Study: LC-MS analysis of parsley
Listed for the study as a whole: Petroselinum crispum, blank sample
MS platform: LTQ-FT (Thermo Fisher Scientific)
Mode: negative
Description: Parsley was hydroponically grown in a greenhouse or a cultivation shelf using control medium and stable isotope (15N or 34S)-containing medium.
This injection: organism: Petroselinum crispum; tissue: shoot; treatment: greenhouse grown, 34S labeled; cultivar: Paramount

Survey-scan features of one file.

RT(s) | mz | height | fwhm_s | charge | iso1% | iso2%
682 | 640.6916 | 2.7e4 | 7 | - | - | -
682 | 264.8927 | 2.7e4 | 12 | - | - | -
682 | 736.6697 | 2.7e4 | 9 | - | - | -
682 | 470.7711 | 2.6e4 | 9 | - | - | -
682 | 874.6022 | 2.4e4 | 7 | - | - | -
682 | 846.6124 | 2.4e4 | 17 | 1 | 75 | -
682 | 762.6488 | 2.2e4 | 23 | - | - | -
682 | 889.5896 | 2.2e4 | 23 | - | - | -
682 | 1026.5092 | 2.2e4 | 9 | - | - | -
682 | 790.6415 | 2.2e4 | 9 | - | - | -
682 | 810.6120 | 2.0e4 | 9 | - | - | -
682 | 706.6806 | 1.9e4 | 12 | - | - | -
682 | 1062.4985 | 1.9e4 | 9 | - | - | -
682 | 434.8135 | 1.8e4 | 9 | - | - | -
682 | 1014.5339 | 1.8e4 | 9 | 1 | 68 | -
682 | 763.6490 | 1.8e4 | 7 | - | - | -
682 | 978.5376 | 1.8e4 | 9 | - | - | -
682 | 894.5742 | 1.7e4 | 12 | - | - | -
682 | 849.5952 | 1.7e4 | 14 | - | - | -
684 | 650.0617 | 3.2e4 | 12 | - | - | -
684 | 633.7323 | 2.3e4 | 29 | - | - | -
687 | 636.7239 | 3.4e4 | 27 | - | - | -
687 | 803.6499 | 2.5e4 | 25 | - | - | -
687 | 717.6927 | 2.4e4 | 9 | - | - | -
689 | 960.5412 | 7.2e4 | 11 | - | - | -
689 | 212.9213 | 5.4e4 | 31 | - | - | -
689 | 1044.5024 | 4.7e4 | 9 | - | - | -
689 | 1042.5057 | 3.1e4 | 9 | - | - | -
689 | 796.6370 | 2.4e4 | 11 | 1 | 65 | -
689 | 670.6930 | 2.3e4 | 6 | - | - | -
689 | 1046.5013 | 2.1e4 | 9 | - | - | -
689 | 1105.0442 | 2.1e4 | 34 | - | - | -
689 | 465.8087 | 2.1e4 | 27 | - | - | -
689 | 1126.4667 | 1.8e4 | 9 | - | - | -
689 | 839.6172 | 1.7e4 | 12 | - | - | -
691 | 624.6966 | 9.7e4 | 9 | - | - | -
691 | 454.7764 | 9.4e4 | 9 | - | - | -
691 | 540.7355 | 8.5e4 | 9 | - | - | -
691 | 370.8151 | 7.6e4 | 9 | - | - | -
691 | 958.5437 | 6.4e4 | 9 | - | - | -
691 | 782.5891 | 5.6e4 | 9 | - | - | -
691 | 286.8538 | 5.4e4 | 11 | - | - | -
691 | 698.6285 | 5.2e4 | 9 | - | - | -
691 | 456.7740 | 5.0e4 | 9 | - | - | -
691 | 526.2275 | 4.3e4 | 15 | - | - | -
691 | 794.6163 | 4.3e4 | 9 | - | - | -
691 | 581.6185 | 4.2e4 | 13 | - | - | -
691 | 878.5781 | 3.7e4 | 9 | - | - | -
691 | 696.6312 | 3.6e4 | 9 | - | - | -
691 | 650.0423 | 3.6e4 | 13 | - | - | -
691 | 626.6943 | 3.5e4 | 9 | - | - | -
691 | 710.6557 | 3.4e4 | 9 | - | - | -
691 | 613.9295 | 3.3e4 | 13 | - | - | -
691 | 950.5121 | 3.2e4 | 9 | - | - | -
691 | 480.4696 | 2.9e4 | 20 | - | - | -
691 | 372.8122 | 2.8e4 | 11 | - | - | -
691 | 690.6684 | 2.7e4 | 26 | - | - | -
691 | 736.7125 | 2.6e4 | 24 | - | - | -
691 | 552.5389 | 2.6e4 | 23 | - | - | -
691 | 542.7334 | 2.5e4 | 9 | - | - | -
691 | 952.5113 | 2.2e4 | 9 | - | - | -
691 | 442.0329 | 2.2e4 | 23 | - | - | -
691 | 1036.4716 | 1.7e4 | 9 | - | - | -
691 | 409.2900 | 1.7e4 | 13 | - | - | -
693 | 392.9845 | 4.4e4 | 9 | - | - | -
693 | 560.9073 | 2.7e4 | 11 | - | - | -
693 | 309.0233 | 2.7e4 | 13 | - | - | -
693 | 644.8687 | 2.5e4 | 9 | - | - | -
693 | 444.7477 | 2.2e4 | 9 | - | - | -
693 | 476.9457 | 2.1e4 | 11 | - | - | -
693 | 552.5225 | 1.7e4 | 15 | - | - | -
695 | 225.0620 | 3.5e4 | 15 | - | - | -
698 | 284.0990 | 5.2e4 | 7 | - | - | -
698 | 613.9316 | 2.3e4 | 9 | - | - | -
700 | 311.1098 | 3.6e4 | 9 | - | - | -
700 | 581.6121 | 2.7e4 | 56 | - | - | -
700 | 215.0325 | 1.9e4 | 11 | - | - | -
702 | 215.0332 | 2.8e4 | 9 | - | - | -
702 | 526.2194 | 2.6e4 | 11 | - | - | -
702 | 312.0940 | 1.7e4 | 9 | - | - | -
709 | 329.0871 | 4.1e4 | 18 | 1 | 22 | -
709 | 526.2346 | 2.6e4 | 11 | - | - | -
709 | 560.1518 | 2.2e4 | 15 | - | - | -
709 | 480.4758 | 1.8e4 | 9 | - | - | -
709 | 736.7221 | 1.6e4 | 11 | - | - | -
709 | 364.1048 | 1.6e4 | 13 | - | - | -
711 | 284.1385 | 3.2e4 | 11 | - | - | -
711 | 328.1281 | 2.8e4 | 15 | - | - | -
711 | 474.1972 | 2.7e4 | 13 | - | - | -
711 | 670.2437 | 2.2e4 | 15 | 1 | 30 | -
711 | 381.1993 | 2.1e4 | 13 | - | - | -
711 | 145.0622 | 1.9e4 | 13 | - | - | -
711 | 516.1621 | 1.9e4 | 19 | - | - | -
713 | 145.0617 | 5.6e4 | 13 | - | - | -
713 | 626.2542 | 5.1e4 | 13 | 1 | 21 | 35
713 | 736.3459 | 4.0e4 | 9 | 1 | 31 | -
713 | 341.1092 | 3.6e4 | 15 | - | - | -
713 | 533.3073 | 2.8e4 | 11 | - | - | -
713 | 636.2833 | 2.5e4 | 11 | - | - | -
713 | 474.1465 | 2.4e4 | 22 | - | - | -
713 | 643.3996 | 2.3e4 | 9 | - | - | -
713 | 875.4225 | 2.1e4 | 9 | 1 | 34 | -
713 | 577.2969 | 2.0e4 | 9 | - | - | -
715 | 415.1571 | 4.3e4 | 11 | - | - | -
715 | 581.6026 | 3.0e4 | 15 | - | - | -
715 | 526.2127 | 2.8e4 | 15 | - | - | -
715 | 650.0213 | 2.7e4 | 11 | - | - | -
715 | 690.6465 | 2.0e4 | 7 | - | - | -
718 | 526.2047 | 2.3e4 | 11 | - | - | -
718 | 613.9033 | 1.9e4 | 13 | - | - | -
720 | 439.0860 | 3.2e4 | 15 | 1 | 16 | -
720 | 195.0510 | 2.4e4 | 9 | - | - | -
720 | 385.1465 | 1.8e4 | 10 | - | - | -
722 | 416.1410 | 2.7e4 | 11 | - | - | -
722 | 579.1781 | 2.1e4 | 10 | - | - | -
722 | 697.2034 | 1.7e4 | 15 | - | - | -
724 | 325.1255 | 6.6e4 | 13 | 1 | 12 | -
724 | 195.0514 | 5.0e4 | 11 | - | - | -
724 | 237.0617 | 3.8e4 | 15 | - | - | -
724 | 355.0883 | 3.8e4 | 19 | - | - | -
724 | 403.1488 | 3.7e4 | 11 | - | - | -
724 | 386.1305 | 3.4e4 | 11 | 1 | 22 | -
724 | 581.6135 | 2.6e4 | 18 | - | - | -
724 | 526.2265 | 2.5e4 | 11 | - | - | -
724 | 650.0434 | 2.1e4 | 13 | - | - | -
724 | 613.9255 | 2.1e4 | 11 | - | - | -
724 | 535.1516 | 2.1e4 | 13 | - | - | -
724 | 225.0609 | 1.9e4 | 13 | - | - | -
724 | 649.2307 | 1.7e4 | 15 | - | - | -
724 | 736.7055 | 1.7e4 | 22 | - | - | -
724 | 396.1988 | 1.6e4 | 9 | - | - | -
726 | 195.0510 | 5.4e4 | 31 | 1 | 6 | -
726 | 146.0457 | 4.8e4 | 15 | - | - | -
726 | 417.1249 | 3.8e4 | 11 | - | - | -
726 | 215.0325 | 3.8e4 | 13 | 1 | 10 | 45
726 | 331.0550 | 2.4e4 | 13 | - | - | -
726 | 277.0332 | 2.3e4 | 11 | - | - | -
726 | 375.1145 | 2.2e4 | 15 | - | - | -
726 | 146.0462 | 2.1e4 | 11 | - | - | -
728 | 650.2143 | 6.2e4 | 13 | 1 | 24 | 9
728 | 215.0330 | 4.9e4 | 13 | 1 | 8 | 36
728 | 395.0962 | 2.7e4 | 11 | - | - | -
728 | 517.1407 | 1.8e4 | 21 | - | - | -
731 | 225.0615 | 5.8e4 | 15 | - | - | -
731 | 217.0479 | 2.9e4 | 9 | - | - | -
731 | 405.1249 | 2.4e4 | 15 | - | - | -
731 | 181.0712 | 2.1e4 | 9 | - | - | -
733 | 328.1249 | 6.3e4 | 15 | 1 | 14 | -
735 | 227.0773 | 5.1e4 | 6 | - | - | -
735 | 195.0507 | 5.0e4 | 19 | 1 | 7 | -
737 | 217.0483 | 6.4e4 | 13 | 1 | 8 | 36
737 | 377.1300 | 1.7e4 | 21 | - | - | -
739 | 181.0718 | 8.8e4 | 11 | 1 | 9 | -
739 | 217.0487 | 5.9e4 | 20 | 1 | 8 | 39
739 | 399.1273 | 3.6e4 | 18 | 1 | 16 | 35
739 | 165.0401 | 1.9e4 | 8 | - | - | -
743 | 528.1334 | 2.4e4 | 14 | - | - | -
745 | 490.1776 | 9.4e4 | 29 | 1 | 15 | -
745 | 409.1563 | 4.7e4 | 18 | 1 | 11 | -
745 | 872.2635 | 2.0e4 | 10 | 1 | 25 | -
747 | 181.0721 | 8.6e4 | 18 | 1 | 9 | -
747 | 441.1014 | 4.0e4 | 16 | - | - | -
747 | 537.1670 | 3.6e4 | 14 | - | - | -
747 | 489.1936 | 3.1e4 | 12 | - | - | -
747 | 785.2322 | 2.0e4 | 12 | - | - | -
747 | 1032.3000 | 1.9e4 | 12 | - | - | -
747 | 480.4742 | 1.8e4 | 12 | - | - | -
749 | 237.0616 | 8.0e4 | 12 | 1 | 10 | -
749 | 379.1013 | 7.4e4 | 14 | 1 | 12 | 32
749 | 687.2556 | 5.9e4 | 10 | 1 | 24 | -
749 | 519.1794 | 5.1e4 | 27 | 1 | 17 | -
749 | 239.0775 | 3.4e4 | 16 | - | - | -
749 | 195.0514 | 3.0e4 | 21 | - | - | -
749 | 583.2089 | 2.7e4 | 14 | - | - | -
749 | 994.3464 | 2.1e4 | 10 | - | - | -
751 | 419.1405 | 7.0e4 | 16 | 1 | 20 | -
751 | 723.2324 | 3.2e4 | 14 | 1 | 40 | 36
751 | 685.2405 | 2.6e4 | 14 | - | - | -
751 | 633.1280 | 2.5e4 | 12 | - | - | -
751 | 721.2168 | 2.5e4 | 15 | - | - | -
751 | 569.1933 | 2.2e4 | 14 | - | - | -
751 | 859.2563 | 2.1e4 | 14 | 1 | 35 | -
751 | 539.1828 | 2.0e4 | 16 | - | - | -
751 | 977.2612 | 1.9e4 | 10 | - | - | -
753 | 731.2454 | 8.7e4 | 12 | 1 | 27 | -
753 | 883.2694 | 7.7e4 | 12 | 1 | 33 | 28
753 | 649.2307 | 7.4e4 | 10 | 1 | 20 | -
753 | 347.1197 | 7.3e4 | 18 | - | - | -
753 | 699.2194 | 5.2e4 | 18 | 1 | 32 | -
753 | 207.0506 | 4.0e4 | 16 | - | - | -
753 | 945.2698 | 3.8e4 | 16 | 1 | 32 | -
753 | 697.2039 | 3.7e4 | 16 | 1 | 29 | -
753 | 743.2460 | 3.6e4 | 12 | 1 | 27 | -
753 | 581.6332 | 3.5e4 | 20 | - | - | -
753 | 526.2403 | 3.4e4 | 23 | - | - | -
753 | 341.1092 | 3.3e4 | 15 | - | - | -
753 | 650.0564 | 3.2e4 | 25 | - | - | -
753 | 1381.3301 | 2.6e4 | 18 | - | - | -
753 | 613.9452 | 2.5e4 | 16 | - | - | -
753 | 480.4814 | 2.5e4 | 16 | - | - | -
